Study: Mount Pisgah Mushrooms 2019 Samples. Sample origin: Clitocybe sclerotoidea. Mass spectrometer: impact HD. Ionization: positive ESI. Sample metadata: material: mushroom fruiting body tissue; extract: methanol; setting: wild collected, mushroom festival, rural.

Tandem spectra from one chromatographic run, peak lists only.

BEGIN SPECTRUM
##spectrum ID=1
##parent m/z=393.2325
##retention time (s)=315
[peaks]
Mz 95.054 Int 376
Mz 98.954 Int 479
Mz 107.057 Int 212
Mz 145.076 Int 214
Mz 154.987 Int 1000
Mz 157.078 Int 365
Mz 169.078 Int 195
Mz 183.096 Int 318
Mz 195.095 Int 296
Mz 197.113 Int 256
Mz 207.099 Int 341
Mz 208.105 Int 201
Mz 209.113 Int 417
Mz 211.130 Int 238
Mz 221.114 Int 452
Mz 223.129 Int 349
Mz 227.124 Int 221
Mz 232.108 Int 193
Mz 233.113 Int 280
Mz 234.124 Int 239
Mz 235.129 Int 337
Mz 236.136 Int 194
Mz 247.132 Int 349
Mz 248.140 Int 234
Mz 249.147 Int 933
Mz 250.155 Int 459
Mz 251.162 Int 253
Mz 261.150 Int 230
Mz 265.143 Int 307
Mz 266.153 Int 199
Mz 267.158 Int 206
Mz 373.283 Int 267
Mz 375.296 Int 930
Mz 376.297 Int 265
Mz 391.238 Int 224
Mz 391.290 Int 588
END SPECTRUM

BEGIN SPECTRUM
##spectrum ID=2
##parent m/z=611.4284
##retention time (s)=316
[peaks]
Mz 81.038 Int 50
Mz 83.053 Int 41
Mz 109.073 Int 55
Mz 111.052 Int 81
Mz 121.075 Int 40
Mz 123.090 Int 39
Mz 133.074 Int 40
Mz 135.091 Int 57
Mz 139.051 Int 42
Mz 151.089 Int 43
Mz 154.987 Int 43
Mz 157.063 Int 167
Mz 175.075 Int 99
Mz 182.097 Int 37
Mz 184.052 Int 126
Mz 200.109 Int 44
Mz 213.092 Int 71
Mz 227.108 Int 37
Mz 231.106 Int 52
Mz 239.218 Int 56
Mz 261.205 Int 42
Mz 277.203 Int 66
Mz 313.260 Int 46
Mz 317.197 Int 723
Mz 318.200 Int 106
Mz 319.211 Int 75
Mz 349.223 Int 50
Mz 437.335 Int 68
Mz 455.347 Int 42
Mz 469.347 Int 1000
Mz 470.351 Int 274
Mz 471.354 Int 82
Mz 511.374 Int 150
Mz 512.375 Int 53
Mz 608.391 Int 56
Mz 609.359 Int 162
END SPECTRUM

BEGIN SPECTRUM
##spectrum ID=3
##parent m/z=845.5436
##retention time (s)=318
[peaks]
Mz 184.052 Int 1000
Mz 185.056 Int 54
Mz 296.185 Int 55
Mz 326.196 Int 137
Mz 327.196 Int 40
Mz 340.213 Int 71
Mz 351.241 Int 40
Mz 366.328 Int 43
Mz 395.257 Int 86
Mz 405.255 Int 29
Mz 425.270 Int 293
Mz 426.271 Int 74
Mz 439.286 Int 130
Mz 447.281 Int 42
Mz 523.321 Int 68
Mz 524.341 Int 358
Mz 525.343 Int 118
Mz 526.346 Int 26
Mz 538.358 Int 143
Mz 539.359 Int 45
Mz 608.377 Int 123
Mz 609.379 Int 36
Mz 707.448 Int 139
Mz 708.449 Int 66
Mz 721.463 Int 43
Mz 751.474 Int 66
Mz 810.531 Int 32
Mz 826.529 Int 41
Mz 828.542 Int 60
Mz 829.549 Int 28
Mz 839.538 Int 231
Mz 840.542 Int 103
Mz 841.547 Int 29
Mz 842.521 Int 102
Mz 843.525 Int 75
Mz 845.539 Int 61
END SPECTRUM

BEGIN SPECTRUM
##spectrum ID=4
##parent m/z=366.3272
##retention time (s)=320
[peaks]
Mz 81.038 Int 87
Mz 83.053 Int 38
Mz 89.028 Int 21
Mz 93.039 Int 40
Mz 95.056 Int 142
Mz 107.056 Int 48
Mz 109.072 Int 71
Mz 119.060 Int 25
Mz 121.075 Int 34
Mz 123.090 Int 39
Mz 125.068 Int 21
Mz 133.074 Int 35
Mz 135.055 Int 72
Mz 137.106 Int 23
Mz 159.094 Int 22
Mz 165.069 Int 28
Mz 177.106 Int 53
Mz 178.110 Int 22
Mz 301.206 Int 20
Mz 307.251 Int 1000
Mz 308.255 Int 191
Mz 319.155 Int 23
Mz 325.256 Int 82
Mz 333.232 Int 97
Mz 334.234 Int 26
Mz 366.327 Int 146
END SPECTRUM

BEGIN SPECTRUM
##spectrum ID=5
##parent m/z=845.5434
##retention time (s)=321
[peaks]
Mz 184.052 Int 1000
Mz 185.056 Int 64
Mz 296.184 Int 25
Mz 319.211 Int 21
Mz 340.213 Int 90
Mz 351.243 Int 29
Mz 391.290 Int 24
Mz 405.254 Int 63
Mz 405.289 Int 29
Mz 407.284 Int 24
Mz 409.302 Int 25
Mz 425.296 Int 38
Mz 439.284 Int 151
Mz 440.286 Int 32
Mz 465.294 Int 79
Mz 466.295 Int 21
Mz 523.324 Int 28
Mz 524.337 Int 32
Mz 538.358 Int 162
Mz 539.362 Int 47
Mz 550.328 Int 38
Mz 608.374 Int 35
Mz 707.447 Int 70
Mz 708.453 Int 26
Mz 751.478 Int 34
Mz 804.561 Int 23
Mz 810.531 Int 26
Mz 825.515 Int 28
Mz 826.530 Int 28
Mz 827.525 Int 21
Mz 828.543 Int 31
Mz 839.542 Int 72
Mz 840.541 Int 32
Mz 842.523 Int 136
Mz 843.526 Int 84
Mz 845.540 Int 59
END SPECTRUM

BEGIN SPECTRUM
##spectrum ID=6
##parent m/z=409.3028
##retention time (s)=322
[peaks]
Mz 93.039 Int 313
Mz 107.056 Int 357
Mz 131.059 Int 497
Mz 135.092 Int 384
Mz 143.061 Int 335
Mz 145.077 Int 643
Mz 155.061 Int 384
Mz 157.078 Int 790
Mz 159.094 Int 370
Mz 169.079 Int 383
Mz 171.094 Int 439
Mz 173.074 Int 479
Mz 183.096 Int 586
Mz 184.052 Int 337
Mz 185.111 Int 484
Mz 195.097 Int 528
Mz 197.113 Int 673
Mz 207.097 Int 394
Mz 209.114 Int 612
Mz 211.130 Int 424
Mz 223.129 Int 324
Mz 225.110 Int 304
Mz 235.131 Int 535
Mz 236.138 Int 325
Mz 237.147 Int 636
Mz 238.153 Int 321
Mz 247.134 Int 450
Mz 249.146 Int 347
Mz 255.160 Int 309
Mz 265.144 Int 536
Mz 267.160 Int 352
Mz 283.153 Int 305
Mz 389.276 Int 1000
Mz 391.292 Int 840
Mz 407.287 Int 784
Mz 409.299 Int 553
END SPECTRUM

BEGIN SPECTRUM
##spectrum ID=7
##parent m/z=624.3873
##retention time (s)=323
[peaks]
Mz 125.069 Int 20
Mz 171.079 Int 25
Mz 184.053 Int 33
Mz 189.093 Int 23
Mz 261.112 Int 78
Mz 393.962 Int 20
Mz 477.984 Int 35
Mz 483.364 Int 154
Mz 484.367 Int 48
Mz 523.353 Int 82
Mz 524.356 Int 45
Mz 540.004 Int 109
Mz 558.015 Int 38
Mz 621.385 Int 20
Mz 622.029 Int 1000
END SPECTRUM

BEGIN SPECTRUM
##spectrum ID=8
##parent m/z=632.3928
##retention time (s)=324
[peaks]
Mz 95.055 Int 28
Mz 109.072 Int 129
Mz 123.090 Int 23
Mz 155.083 Int 90
Mz 173.095 Int 40
Mz 180.117 Int 21
Mz 229.126 Int 32
Mz 263.223 Int 47
Mz 306.267 Int 33
Mz 337.263 Int 29
Mz 352.143 Int 29
Mz 491.369 Int 1000
Mz 492.373 Int 338
Mz 493.376 Int 60
Mz 614.380 Int 36
END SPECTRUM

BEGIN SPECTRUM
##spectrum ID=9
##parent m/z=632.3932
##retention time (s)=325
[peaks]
Mz 81.038 Int 23
Mz 95.055 Int 40
Mz 109.073 Int 175
Mz 123.090 Int 27
Mz 155.083 Int 117
Mz 173.095 Int 50
Mz 180.117 Int 24
Mz 229.126 Int 31
Mz 263.222 Int 52
Mz 306.267 Int 41
Mz 337.264 Int 33
Mz 352.142 Int 40
Mz 491.369 Int 1000
Mz 492.373 Int 338
Mz 493.375 Int 60
Mz 614.381 Int 31
END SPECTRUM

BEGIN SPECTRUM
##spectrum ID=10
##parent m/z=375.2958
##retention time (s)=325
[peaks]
Mz 69.036 Int 76
Mz 83.053 Int 59
Mz 155.061 Int 52
Mz 157.078 Int 343
Mz 158.082 Int 39
Mz 169.079 Int 68
Mz 171.095 Int 43
Mz 181.080 Int 60
Mz 182.088 Int 74
Mz 183.096 Int 88
Mz 193.081 Int 74
Mz 194.088 Int 68
Mz 195.097 Int 251
Mz 196.101 Int 59
Mz 197.112 Int 123
Mz 207.097 Int 148
Mz 208.105 Int 117
Mz 209.113 Int 347
Mz 210.120 Int 108
Mz 211.128 Int 176
Mz 221.114 Int 167
Mz 222.122 Int 104
Mz 223.130 Int 267
Mz 224.134 Int 54
Mz 234.124 Int 175
Mz 235.131 Int 476
Mz 236.138 Int 172
Mz 237.145 Int 49
Mz 249.148 Int 678
Mz 250.155 Int 757
Mz 251.163 Int 480
Mz 252.167 Int 64
Mz 261.148 Int 43
Mz 291.198 Int 49
Mz 305.215 Int 42
Mz 375.296 Int 1000
END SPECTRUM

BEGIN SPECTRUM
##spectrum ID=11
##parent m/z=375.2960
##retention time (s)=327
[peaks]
Mz 69.036 Int 81
Mz 81.038 Int 60
Mz 83.054 Int 75
Mz 95.054 Int 56
Mz 142.053 Int 46
Mz 157.078 Int 330
Mz 158.081 Int 61
Mz 159.093 Int 79
Mz 169.079 Int 50
Mz 181.079 Int 92
Mz 183.097 Int 77
Mz 193.081 Int 70
Mz 194.087 Int 50
Mz 195.097 Int 288
Mz 196.104 Int 93
Mz 197.113 Int 125
Mz 207.098 Int 121
Mz 208.106 Int 132
Mz 209.113 Int 298
Mz 210.120 Int 91
Mz 211.130 Int 145
Mz 221.114 Int 182
Mz 222.121 Int 109
Mz 223.131 Int 287
Mz 224.136 Int 55
Mz 234.124 Int 175
Mz 235.132 Int 570
Mz 236.138 Int 208
Mz 247.133 Int 63
Mz 249.148 Int 775
Mz 250.155 Int 722
Mz 251.162 Int 423
Mz 252.167 Int 83
Mz 263.168 Int 53
Mz 291.197 Int 57
Mz 375.296 Int 1000
END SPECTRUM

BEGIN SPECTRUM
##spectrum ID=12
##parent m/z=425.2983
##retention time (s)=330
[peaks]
Mz 105.040 Int 512
Mz 107.057 Int 526
Mz 119.058 Int 539
Mz 121.074 Int 549
Mz 131.060 Int 514
Mz 133.075 Int 861
Mz 145.076 Int 1000
Mz 147.093 Int 977
Mz 157.078 Int 756
Mz 159.094 Int 652
Mz 161.109 Int 637
Mz 169.078 Int 509
Mz 171.095 Int 665
Mz 173.074 Int 882
Mz 183.095 Int 749
Mz 185.112 Int 559
Mz 195.096 Int 594
Mz 197.113 Int 792
Mz 199.128 Int 574
Mz 209.114 Int 488
Mz 211.129 Int 642
Mz 223.130 Int 625
Mz 225.146 Int 488
Mz 227.125 Int 530
Mz 237.146 Int 525
Mz 253.143 Int 507
Mz 267.159 Int 835
Mz 283.155 Int 508
Mz 285.170 Int 773
Mz 303.185 Int 590
Mz 379.291 Int 600
Mz 381.307 Int 509
Mz 391.291 Int 862
Mz 407.288 Int 694
Mz 409.303 Int 867
Mz 425.298 Int 811
END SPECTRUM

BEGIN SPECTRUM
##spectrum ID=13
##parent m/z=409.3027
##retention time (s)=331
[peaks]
Mz 69.035 Int 396
Mz 107.057 Int 416
Mz 119.057 Int 435
Mz 121.075 Int 398
Mz 131.059 Int 515
Mz 133.076 Int 505
Mz 143.061 Int 492
Mz 145.077 Int 824
Mz 147.093 Int 480
Mz 157.078 Int 929
Mz 159.094 Int 582
Mz 169.080 Int 426
Mz 171.096 Int 442
Mz 173.074 Int 350
Mz 173.110 Int 363
Mz 183.096 Int 808
Mz 185.112 Int 587
Mz 195.096 Int 607
Mz 197.113 Int 1000
Mz 199.128 Int 524
Mz 207.097 Int 339
Mz 209.114 Int 690
Mz 211.129 Int 492
Mz 215.124 Int 368
Mz 221.116 Int 569
Mz 223.131 Int 643
Mz 235.131 Int 393
Mz 237.146 Int 467
Mz 239.162 Int 381
Mz 247.132 Int 415
Mz 249.149 Int 412
Mz 265.144 Int 360
Mz 267.158 Int 396
Mz 363.295 Int 408
Mz 391.291 Int 873
Mz 409.302 Int 658
END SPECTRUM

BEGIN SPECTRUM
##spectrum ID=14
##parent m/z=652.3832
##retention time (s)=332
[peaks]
Mz 95.055 Int 36
Mz 109.072 Int 138
Mz 110.076 Int 22
Mz 154.987 Int 22
Mz 155.083 Int 123
Mz 173.096 Int 62
Mz 184.052 Int 46
Mz 229.127 Int 60
Mz 239.220 Int 76
Mz 242.123 Int 61
Mz 249.134 Int 26
Mz 313.261 Int 84
Mz 326.258 Int 20
Mz 467.369 Int 1000
Mz 468.372 Int 319
Mz 469.376 Int 60
Mz 493.386 Int 26
Mz 585.342 Int 28
Mz 649.450 Int 527
Mz 650.455 Int 200
END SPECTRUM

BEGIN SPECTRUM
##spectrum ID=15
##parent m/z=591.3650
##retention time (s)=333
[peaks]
Mz 69.036 Int 23
Mz 81.037 Int 50
Mz 93.039 Int 50
Mz 95.055 Int 73
Mz 97.036 Int 26
Mz 97.071 Int 42
Mz 98.955 Int 26
Mz 105.040 Int 21
Mz 107.057 Int 21
Mz 109.072 Int 51
Mz 121.074 Int 118
Mz 123.089 Int 32
Mz 132.077 Int 23
Mz 133.075 Int 32
Mz 135.090 Int 32
Mz 139.086 Int 159
Mz 147.092 Int 24
Mz 149.108 Int 30
Mz 154.987 Int 70
Mz 157.099 Int 40
Mz 161.109 Int 32
Mz 175.126 Int 24
Mz 184.052 Int 43
Mz 213.130 Int 70
Mz 231.141 Int 48
Mz 245.210 Int 32
Mz 263.222 Int 75
Mz 321.228 Int 25
Mz 337.262 Int 59
Mz 491.328 Int 29
Mz 491.360 Int 21
Mz 493.384 Int 1000
Mz 494.388 Int 347
Mz 495.390 Int 51
Mz 589.372 Int 60
END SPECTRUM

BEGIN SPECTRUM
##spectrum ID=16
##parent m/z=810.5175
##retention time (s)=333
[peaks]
Mz 109.072 Int 52
Mz 149.108 Int 55
Mz 184.052 Int 368
Mz 195.119 Int 33
Mz 229.127 Int 36
Mz 239.221 Int 68
Mz 269.160 Int 39
Mz 277.202 Int 188
Mz 278.207 Int 42
Mz 282.156 Int 39
Mz 295.213 Int 57
Mz 313.262 Int 211
Mz 314.264 Int 39
Mz 326.257 Int 44
Mz 351.243 Int 107
Mz 364.239 Int 43
Mz 393.233 Int 40
Mz 467.368 Int 673
Mz 468.372 Int 185
Mz 469.375 Int 35
Mz 507.401 Int 1000
Mz 508.404 Int 327
Mz 509.320 Int 36
Mz 509.407 Int 65
Mz 511.299 Int 92
Mz 532.435 Int 34
Mz 571.473 Int 52
Mz 576.421 Int 36
Mz 589.481 Int 687
Mz 590.485 Int 265
Mz 591.488 Int 51
Mz 605.476 Int 36
Mz 607.491 Int 483
Mz 608.496 Int 172
Mz 609.499 Int 40
Mz 674.402 Int 68
END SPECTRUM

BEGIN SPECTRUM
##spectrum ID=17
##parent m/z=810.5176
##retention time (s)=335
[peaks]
Mz 109.073 Int 43
Mz 155.083 Int 41
Mz 173.096 Int 22
Mz 184.052 Int 394
Mz 229.126 Int 42
Mz 239.221 Int 53
Mz 242.122 Int 29
Mz 259.190 Int 23
Mz 275.187 Int 37
Mz 277.202 Int 117
Mz 278.206 Int 24
Mz 295.214 Int 25
Mz 313.262 Int 121
Mz 314.267 Int 32
Mz 326.258 Int 32
Mz 351.242 Int 57
Mz 364.240 Int 26
Mz 467.368 Int 1000
Mz 468.372 Int 279
Mz 469.374 Int 48
Mz 507.400 Int 139
Mz 508.404 Int 64
Mz 511.299 Int 41
Mz 513.316 Int 22
Mz 587.465 Int 61
Mz 588.470 Int 28
Mz 589.481 Int 369
Mz 590.485 Int 149
Mz 591.485 Int 33
Mz 605.478 Int 82
Mz 606.478 Int 33
Mz 607.493 Int 267
Mz 608.495 Int 102
Mz 609.503 Int 22
Mz 634.372 Int 33
Mz 652.380 Int 54
END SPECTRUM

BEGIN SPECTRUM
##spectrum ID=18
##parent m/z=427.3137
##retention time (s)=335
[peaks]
Mz 69.036 Int 380
Mz 83.053 Int 316
Mz 93.039 Int 335
Mz 95.055 Int 437
Mz 105.041 Int 364
Mz 107.057 Int 387
Mz 119.058 Int 365
Mz 131.059 Int 442
Mz 133.075 Int 463
Mz 135.091 Int 306
Mz 143.060 Int 323
Mz 145.077 Int 943
Mz 147.056 Int 426
Mz 147.092 Int 409
Mz 157.078 Int 542
Mz 159.057 Int 304
Mz 159.094 Int 563
Mz 161.073 Int 357
Mz 161.110 Int 342
Mz 173.074 Int 670
Mz 175.090 Int 491
Mz 183.095 Int 371
Mz 185.111 Int 412
Mz 191.086 Int 315
Mz 197.112 Int 405
Mz 213.109 Int 310
Mz 215.125 Int 679
Mz 243.121 Int 924
Mz 261.134 Int 527
Mz 267.159 Int 374
Mz 285.170 Int 358
Mz 381.306 Int 353
Mz 391.292 Int 352
Mz 399.317 Int 580
Mz 409.303 Int 859
Mz 427.313 Int 1000
END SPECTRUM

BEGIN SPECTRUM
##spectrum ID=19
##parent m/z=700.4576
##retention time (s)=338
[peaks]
Mz 184.053 Int 1000
Mz 185.055 Int 57
Mz 277.202 Int 28
Mz 351.244 Int 22
Mz 700.457 Int 88
END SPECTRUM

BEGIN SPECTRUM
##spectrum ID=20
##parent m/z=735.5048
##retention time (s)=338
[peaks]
Mz 81.038 Int 10
Mz 95.055 Int 12
Mz 109.072 Int 15
Mz 123.090 Int 12
Mz 137.106 Int 11
Mz 147.092 Int 10
Mz 154.986 Int 11
Mz 179.122 Int 11
Mz 184.053 Int 117
Mz 229.128 Int 14
Mz 249.130 Int 12
Mz 261.206 Int 14
Mz 263.222 Int 14
Mz 275.184 Int 10
Mz 277.203 Int 13
Mz 293.232 Int 20
Mz 301.202 Int 16
Mz 333.233 Int 12
Mz 335.208 Int 26
Mz 337.262 Int 14
Mz 365.185 Int 11
Mz 367.238 Int 42
Mz 391.239 Int 19
Mz 423.267 Int 32
Mz 424.273 Int 12
Mz 425.208 Int 183
Mz 426.212 Int 39
Mz 595.471 Int 16
Mz 599.503 Int 53
Mz 617.403 Int 15
Mz 618.409 Int 10
Mz 639.383 Int 17
Mz 641.448 Int 10
Mz 732.469 Int 18
Mz 733.489 Int 144
Mz 735.505 Int 1000
END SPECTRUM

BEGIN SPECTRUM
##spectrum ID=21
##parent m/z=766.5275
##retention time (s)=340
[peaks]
Mz 109.072 Int 71
Mz 179.122 Int 42
Mz 184.053 Int 166
Mz 239.220 Int 50
Mz 275.186 Int 66
Mz 277.203 Int 227
Mz 313.261 Int 112
Mz 351.245 Int 68
Mz 453.292 Int 65
Mz 467.309 Int 83
Mz 467.368 Int 1000
Mz 468.372 Int 309
Mz 469.372 Int 62
Mz 507.400 Int 125
Mz 508.402 Int 53
Mz 587.464 Int 57
Mz 589.482 Int 435
Mz 590.379 Int 54
Mz 590.486 Int 160
Mz 605.478 Int 81
Mz 607.491 Int 298
Mz 608.393 Int 74
Mz 608.495 Int 95
Mz 611.464 Int 95
Mz 629.477 Int 45
Mz 649.445 Int 102
Mz 651.462 Int 109
Mz 652.466 Int 52
Mz 667.454 Int 200
Mz 668.463 Int 91
Mz 669.473 Int 93
Mz 730.507 Int 50
Mz 749.442 Int 79
Mz 763.499 Int 112
Mz 764.507 Int 66
Mz 766.522 Int 120
END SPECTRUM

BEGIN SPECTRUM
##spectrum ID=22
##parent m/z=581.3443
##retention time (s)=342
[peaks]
Mz 83.053 Int 46
Mz 95.055 Int 62
Mz 97.072 Int 132
Mz 107.056 Int 71
Mz 109.073 Int 45
Mz 119.059 Int 49
Mz 123.090 Int 61
Mz 125.069 Int 341
Mz 135.092 Int 50
Mz 137.034 Int 179
Mz 151.088 Int 50
Mz 153.069 Int 235
Mz 154.986 Int 175
Mz 161.109 Int 49
Mz 171.080 Int 340
Mz 172.081 Int 51
Mz 184.053 Int 94
Mz 189.093 Int 250
Mz 227.110 Int 408
Mz 228.114 Int 83
Mz 229.120 Int 44
Mz 239.220 Int 85
Mz 245.123 Int 69
Mz 249.133 Int 195
Mz 250.135 Int 42
Mz 267.147 Int 46
Mz 277.204 Int 100
Mz 295.214 Int 76
Mz 307.082 Int 49
Mz 313.262 Int 161
Mz 465.352 Int 69
Mz 483.363 Int 1000
Mz 484.366 Int 362
Mz 485.372 Int 55
Mz 578.374 Int 67
Mz 579.377 Int 150
END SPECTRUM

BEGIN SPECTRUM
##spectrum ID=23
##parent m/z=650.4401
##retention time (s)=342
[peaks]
Mz 184.053 Int 1000
Mz 185.056 Int 64
Mz 249.133 Int 39
Mz 335.210 Int 31
Mz 377.312 Int 406
Mz 378.315 Int 112
Mz 599.392 Int 21
Mz 647.450 Int 36
Mz 648.455 Int 21
Mz 650.439 Int 80
END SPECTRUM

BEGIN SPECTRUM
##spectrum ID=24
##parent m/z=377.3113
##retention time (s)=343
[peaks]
Mz 69.036 Int 106
Mz 81.038 Int 74
Mz 83.054 Int 77
Mz 142.053 Int 66
Mz 155.062 Int 64
Mz 157.078 Int 783
Mz 158.082 Int 86
Mz 159.093 Int 314
Mz 169.079 Int 80
Mz 171.095 Int 99
Mz 181.080 Int 83
Mz 182.087 Int 71
Mz 183.096 Int 137
Mz 195.097 Int 251
Mz 196.103 Int 76
Mz 197.112 Int 165
Mz 207.097 Int 108
Mz 208.105 Int 149
Mz 209.113 Int 327
Mz 210.120 Int 124
Mz 211.129 Int 175
Mz 221.115 Int 114
Mz 222.121 Int 94
Mz 223.130 Int 243
Mz 225.146 Int 66
Mz 234.124 Int 160
Mz 235.131 Int 482
Mz 236.138 Int 170
Mz 237.147 Int 117
Mz 249.148 Int 668
Mz 250.155 Int 691
Mz 251.163 Int 492
Mz 252.169 Int 151
Mz 253.179 Int 80
Mz 375.296 Int 1000
Mz 377.311 Int 324
END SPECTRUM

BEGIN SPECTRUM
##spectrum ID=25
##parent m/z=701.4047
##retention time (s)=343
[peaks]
Mz 107.057 Int 45
Mz 109.072 Int 39
Mz 133.074 Int 36
Mz 135.091 Int 44
Mz 137.034 Int 319
Mz 147.091 Int 32
Mz 151.088 Int 35
Mz 161.110 Int 32
Mz 175.126 Int 67
Mz 184.052 Int 368
Mz 185.112 Int 33
Mz 203.124 Int 100
Mz 213.109 Int 59
Mz 221.136 Int 125
Mz 229.127 Int 66
Mz 231.121 Int 52
Mz 249.133 Int 1000
Mz 250.136 Int 195
Mz 267.145 Int 227
Mz 268.148 Int 43
Mz 277.202 Int 185
Mz 278.204 Int 35
Mz 323.174 Int 106
Mz 335.210 Int 68
Mz 335.244 Int 37
Mz 337.262 Int 101
Mz 351.242 Int 89
Mz 391.237 Int 57
Mz 505.349 Int 65
Mz 545.383 Int 63
Mz 585.414 Int 756
Mz 586.416 Int 378
Mz 587.421 Int 59
Mz 603.424 Int 66
Mz 627.462 Int 36
Mz 699.444 Int 110
END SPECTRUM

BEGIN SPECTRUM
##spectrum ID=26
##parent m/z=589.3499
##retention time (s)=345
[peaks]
Mz 67.020 Int 25
Mz 81.038 Int 41
Mz 93.040 Int 21
Mz 95.055 Int 66
Mz 107.056 Int 30
Mz 109.073 Int 310
Mz 110.075 Int 29
Mz 119.058 Int 32
Mz 121.074 Int 21
Mz 123.090 Int 40
Mz 133.075 Int 23
Mz 135.092 Int 24
Mz 137.071 Int 25
Mz 137.108 Int 28
Mz 154.987 Int 40
Mz 155.083 Int 198
Mz 156.087 Int 22
Mz 173.095 Int 66
Mz 175.127 Int 26
Mz 229.126 Int 102
Mz 245.210 Int 20
Mz 263.222 Int 74
Mz 309.098 Int 32
Mz 337.263 Int 24
Mz 491.370 Int 1000
Mz 492.373 Int 339
Mz 493.376 Int 63
END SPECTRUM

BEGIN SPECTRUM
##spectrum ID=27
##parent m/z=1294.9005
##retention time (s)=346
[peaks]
Mz 327.218 Int 37
Mz 458.318 Int 37
Mz 611.439 Int 180
Mz 612.442 Int 62
Mz 639.435 Int 891
Mz 640.438 Int 429
Mz 641.440 Int 92
Mz 661.418 Int 1000
Mz 662.420 Int 327
Mz 663.423 Int 31
END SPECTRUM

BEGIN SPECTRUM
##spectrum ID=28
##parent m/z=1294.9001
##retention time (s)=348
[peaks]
Mz 611.439 Int 69
Mz 612.442 Int 23
Mz 639.434 Int 387
Mz 640.438 Int 141
Mz 641.440 Int 30
Mz 661.417 Int 1000
Mz 662.420 Int 264
Mz 663.422 Int 26
END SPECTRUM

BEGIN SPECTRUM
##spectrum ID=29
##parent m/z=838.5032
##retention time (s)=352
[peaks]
Mz 184.052 Int 133
Mz 275.187 Int 31
Mz 293.199 Int 31
Mz 337.262 Int 44
Mz 386.235 Int 42
Mz 387.222 Int 36
Mz 404.247 Int 231
Mz 405.244 Int 70
Mz 422.259 Int 68
Mz 478.285 Int 28
Mz 491.370 Int 67
Mz 492.372 Int 22
Mz 529.386 Int 28
Mz 576.268 Int 24
Mz 611.466 Int 97
Mz 612.469 Int 40
Mz 629.474 Int 26
Mz 651.482 Int 27
Mz 709.444 Int 53
Mz 710.449 Int 30
Mz 740.523 Int 1000
Mz 741.527 Int 483
Mz 742.530 Int 129
Mz 743.531 Int 26
Mz 838.503 Int 118
END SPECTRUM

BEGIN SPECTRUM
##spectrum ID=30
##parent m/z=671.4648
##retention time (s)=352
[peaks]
Mz 86.065 Int 67
Mz 100.082 Int 293
Mz 146.093 Int 52
Mz 210.130 Int 45
Mz 214.125 Int 55
Mz 222.092 Int 34
Mz 228.142 Int 184
Mz 277.138 Int 37
Mz 285.204 Int 256
Mz 286.207 Int 39
Mz 313.237 Int 432
Mz 314.240 Int 76
Mz 327.216 Int 56
Mz 341.233 Int 495
Mz 342.236 Int 100
Mz 349.200 Int 51
Mz 377.197 Int 41
Mz 381.267 Int 36
Mz 409.262 Int 49
Mz 449.258 Int 36
Mz 454.322 Int 87
Mz 472.333 Int 154
Mz 473.335 Int 41
Mz 476.268 Int 105
Mz 490.285 Int 150
Mz 491.289 Int 26
Mz 548.330 Int 52
Mz 562.345 Int 65
Mz 603.372 Int 512
Mz 604.375 Int 114
Mz 625.453 Int 1000
Mz 626.456 Int 345
Mz 627.458 Int 85
Mz 653.449 Int 667
Mz 654.451 Int 257
Mz 655.453 Int 68
END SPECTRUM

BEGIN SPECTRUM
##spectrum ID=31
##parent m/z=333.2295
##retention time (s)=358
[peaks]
Mz 67.019 Int 30
Mz 79.021 Int 29
Mz 93.039 Int 145
Mz 95.054 Int 30
Mz 105.040 Int 46
Mz 107.055 Int 90
Mz 109.036 Int 47
Mz 109.072 Int 39
Mz 119.059 Int 86
Mz 121.074 Int 46
Mz 123.051 Int 73
Mz 133.074 Int 33
Mz 135.055 Int 1000
Mz 135.092 Int 47
Mz 136.057 Int 40
Mz 143.060 Int 41
Mz 145.076 Int 86
Mz 147.058 Int 49
Mz 147.091 Int 32
Mz 148.099 Int 40
Mz 149.072 Int 114
Mz 149.109 Int 72
Mz 157.077 Int 42
Mz 161.072 Int 158
Mz 161.111 Int 57
Mz 173.110 Int 49
Mz 175.086 Int 32
Mz 177.105 Int 580
Mz 179.120 Int 60
Mz 185.112 Int 46
Mz 191.089 Int 32
Mz 191.124 Int 86
Mz 199.127 Int 32
Mz 203.128 Int 45
Mz 277.167 Int 74
Mz 333.230 Int 573
END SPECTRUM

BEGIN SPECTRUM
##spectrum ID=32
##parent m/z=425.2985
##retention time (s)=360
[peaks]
Mz 83.053 Int 241
Mz 95.055 Int 234
Mz 107.057 Int 240
Mz 109.073 Int 218
Mz 119.060 Int 187
Mz 120.053 Int 483
Mz 121.073 Int 242
Mz 133.075 Int 218
Mz 143.060 Int 213
Mz 145.077 Int 281
Mz 147.093 Int 297
Mz 157.078 Int 264
Mz 159.094 Int 334
Mz 161.072 Int 220
Mz 166.065 Int 235
Mz 171.093 Int 227
Mz 173.074 Int 326
Mz 175.090 Int 286
Mz 187.091 Int 204
Mz 189.071 Int 234
Mz 197.112 Int 199
Mz 199.129 Int 194
Mz 213.110 Int 196
Mz 227.125 Int 192
Mz 255.158 Int 402
Mz 265.142 Int 246
Mz 267.160 Int 250
Mz 283.154 Int 376
Mz 301.239 Int 229
Mz 309.218 Int 373
Mz 379.290 Int 244
Mz 391.289 Int 222
Mz 407.289 Int 256
Mz 409.302 Int 319
Mz 423.285 Int 341
Mz 425.299 Int 1000
END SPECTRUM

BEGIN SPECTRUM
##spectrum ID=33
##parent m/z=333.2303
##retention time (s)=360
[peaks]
Mz 79.022 Int 39
Mz 81.042 Int 44
Mz 83.016 Int 40
Mz 93.038 Int 87
Mz 95.055 Int 99
Mz 105.039 Int 44
Mz 107.054 Int 71
Mz 109.036 Int 55
Mz 109.073 Int 39
Mz 119.058 Int 94
Mz 121.073 Int 68
Mz 123.053 Int 56
Mz 124.054 Int 36
Mz 135.056 Int 1000
Mz 136.058 Int 176
Mz 147.091 Int 46
Mz 149.072 Int 125
Mz 150.074 Int 47
Mz 157.076 Int 42
Mz 159.060 Int 42
Mz 161.074 Int 157
Mz 162.077 Int 91
Mz 163.087 Int 39
Mz 177.105 Int 493
Mz 178.107 Int 37
Mz 179.118 Int 47
Mz 185.111 Int 40
Mz 191.121 Int 90
Mz 192.126 Int 52
Mz 203.121 Int 43
Mz 217.141 Int 44
Mz 259.190 Int 47
Mz 301.202 Int 84
Mz 302.208 Int 37
Mz 315.043 Int 44
Mz 333.230 Int 983
END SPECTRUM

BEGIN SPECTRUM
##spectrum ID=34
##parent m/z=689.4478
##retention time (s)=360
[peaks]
Mz 184.052 Int 10
Mz 236.109 Int 14
Mz 277.138 Int 14
Mz 277.201 Int 5
Mz 335.210 Int 11
Mz 349.201 Int 11
Mz 363.216 Int 7
Mz 377.198 Int 9
Mz 391.232 Int 7
Mz 411.320 Int 6
Mz 463.273 Int 12
Mz 490.285 Int 84
Mz 491.288 Int 26
Mz 539.445 Int 6
Mz 557.368 Int 5
Mz 562.346 Int 18
Mz 563.348 Int 7
Mz 576.361 Int 19
Mz 577.364 Int 6
Mz 589.481 Int 9
Mz 595.471 Int 27
Mz 596.473 Int 6
Mz 603.373 Int 129
Mz 604.376 Int 42
Mz 605.378 Int 8
Mz 617.390 Int 12
Mz 641.472 Int 6
Mz 661.454 Int 6
Mz 686.469 Int 26
Mz 687.481 Int 87
Mz 689.448 Int 1000
END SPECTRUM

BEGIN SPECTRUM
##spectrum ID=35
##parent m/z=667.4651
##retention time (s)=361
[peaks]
Mz 86.065 Int 127
Mz 100.082 Int 712
Mz 146.093 Int 99
Mz 154.136 Int 57
Mz 168.117 Int 63
Mz 184.052 Int 93
Mz 186.129 Int 108
Mz 196.114 Int 57
Mz 200.144 Int 50
Mz 208.151 Int 91
Mz 214.125 Int 49
Mz 228.142 Int 480
Mz 229.144 Int 65
Mz 299.220 Int 361
Mz 300.224 Int 80
Mz 313.237 Int 795
Mz 314.241 Int 158
Mz 327.215 Int 67
Mz 337.264 Int 48
Mz 341.233 Int 876
Mz 342.236 Int 171
Mz 367.284 Int 38
Mz 395.283 Int 60
Mz 423.279 Int 60
Mz 426.326 Int 40
Mz 454.323 Int 128
Mz 472.334 Int 246
Mz 473.336 Int 86
Mz 625.453 Int 89
Mz 639.470 Int 1000
Mz 640.473 Int 397
Mz 641.476 Int 82
Mz 653.446 Int 64
Mz 664.437 Int 61
Mz 665.451 Int 55
Mz 667.464 Int 379
END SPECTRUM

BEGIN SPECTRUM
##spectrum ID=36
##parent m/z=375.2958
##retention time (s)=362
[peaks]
Mz 69.036 Int 36
Mz 81.038 Int 32
Mz 83.053 Int 41
Mz 95.055 Int 30
Mz 109.073 Int 34
Mz 121.074 Int 20
Mz 155.061 Int 35
Mz 157.078 Int 129
Mz 158.082 Int 23
Mz 169.079 Int 22
Mz 181.081 Int 37
Mz 183.095 Int 68
Mz 193.081 Int 30
Mz 194.089 Int 36
Mz 195.096 Int 68
Mz 197.112 Int 93
Mz 207.097 Int 40
Mz 208.105 Int 41
Mz 209.113 Int 111
Mz 210.119 Int 28
Mz 211.129 Int 48
Mz 221.114 Int 43
Mz 222.120 Int 19
Mz 223.130 Int 102
Mz 224.136 Int 26
Mz 225.147 Int 99
Mz 234.124 Int 67
Mz 235.131 Int 220
Mz 236.136 Int 56
Mz 237.147 Int 37
Mz 249.148 Int 497
Mz 250.155 Int 445
Mz 251.160 Int 100
Mz 263.165 Int 18
Mz 343.227 Int 25
Mz 375.296 Int 1000
END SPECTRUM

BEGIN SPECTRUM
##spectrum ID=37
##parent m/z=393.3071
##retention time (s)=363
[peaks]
Mz 69.035 Int 35
Mz 81.038 Int 30
Mz 83.053 Int 24
Mz 95.055 Int 26
Mz 109.072 Int 29
Mz 155.062 Int 29
Mz 157.077 Int 121
Mz 159.094 Int 28
Mz 169.079 Int 35
Mz 171.095 Int 27
Mz 181.080 Int 37
Mz 182.085 Int 25
Mz 183.096 Int 65
Mz 185.110 Int 27
Mz 195.096 Int 60
Mz 196.103 Int 32
Mz 197.112 Int 66
Mz 207.098 Int 48
Mz 208.104 Int 39
Mz 209.113 Int 95
Mz 210.118 Int 32
Mz 211.129 Int 62
Mz 221.114 Int 39
Mz 223.131 Int 104
Mz 225.146 Int 114
Mz 234.124 Int 40
Mz 235.131 Int 181
Mz 236.136 Int 65
Mz 237.148 Int 35
Mz 249.148 Int 517
Mz 250.155 Int 382
Mz 251.161 Int 132
Mz 252.165 Int 25
Mz 375.296 Int 1000
Mz 376.299 Int 309
Mz 377.304 Int 57
END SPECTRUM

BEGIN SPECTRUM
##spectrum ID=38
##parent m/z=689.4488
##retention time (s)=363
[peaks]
Mz 184.053 Int 20
Mz 236.110 Int 16
Mz 249.133 Int 6
Mz 259.191 Int 7
Mz 277.139 Int 12
Mz 277.202 Int 16
Mz 313.260 Int 6
Mz 333.226 Int 11
Mz 335.209 Int 22
Mz 349.203 Int 10
Mz 363.214 Int 9
Mz 377.196 Int 9
Mz 391.235 Int 11
Mz 463.271 Int 10
Mz 490.285 Int 68
Mz 491.289 Int 25
Mz 521.436 Int 8
Mz 539.444 Int 7
Mz 562.347 Int 11
Mz 576.361 Int 29
Mz 577.365 Int 9
Mz 589.481 Int 23
Mz 590.485 Int 10
Mz 595.473 Int 33
Mz 596.479 Int 7
Mz 603.373 Int 135
Mz 604.376 Int 53
Mz 605.378 Int 11
Mz 617.388 Int 23
Mz 618.390 Int 10
Mz 619.367 Int 10
Mz 641.476 Int 6
Mz 669.472 Int 7
Mz 686.467 Int 34
Mz 687.482 Int 235
Mz 689.448 Int 1000
END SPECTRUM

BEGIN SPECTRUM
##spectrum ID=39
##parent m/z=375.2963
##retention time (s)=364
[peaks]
Mz 69.036 Int 54
Mz 81.037 Int 27
Mz 83.054 Int 41
Mz 95.054 Int 32
Mz 109.072 Int 27
Mz 121.075 Int 26
Mz 157.079 Int 184
Mz 159.092 Int 31
Mz 169.078 Int 33
Mz 181.078 Int 47
Mz 182.088 Int 46
Mz 183.096 Int 63
Mz 193.080 Int 46
Mz 194.089 Int 25
Mz 195.097 Int 127
Mz 197.111 Int 110
Mz 207.099 Int 52
Mz 208.104 Int 55
Mz 209.114 Int 160
Mz 210.120 Int 51
Mz 211.129 Int 79
Mz 221.114 Int 67
Mz 222.121 Int 47
Mz 223.130 Int 166
Mz 224.137 Int 27
Mz 225.146 Int 97
Mz 234.123 Int 85
Mz 235.131 Int 279
Mz 236.137 Int 86
Mz 237.147 Int 29
Mz 249.148 Int 548
Mz 250.155 Int 477
Mz 251.162 Int 211
Mz 252.168 Int 51
Mz 263.165 Int 24
Mz 375.296 Int 1000
END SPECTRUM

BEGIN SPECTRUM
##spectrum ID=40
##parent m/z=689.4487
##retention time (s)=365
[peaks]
Mz 184.052 Int 53
Mz 277.203 Int 22
Mz 319.214 Int 23
Mz 335.209 Int 112
Mz 336.214 Int 30
Mz 375.242 Int 27
Mz 391.237 Int 56
Mz 436.333 Int 25
Mz 490.285 Int 36
Mz 575.386 Int 21
Mz 577.368 Int 27
Mz 595.472 Int 68
Mz 603.373 Int 75
Mz 604.375 Int 22
Mz 617.391 Int 60
Mz 686.470 Int 103
Mz 687.483 Int 1000
Mz 689.448 Int 876
END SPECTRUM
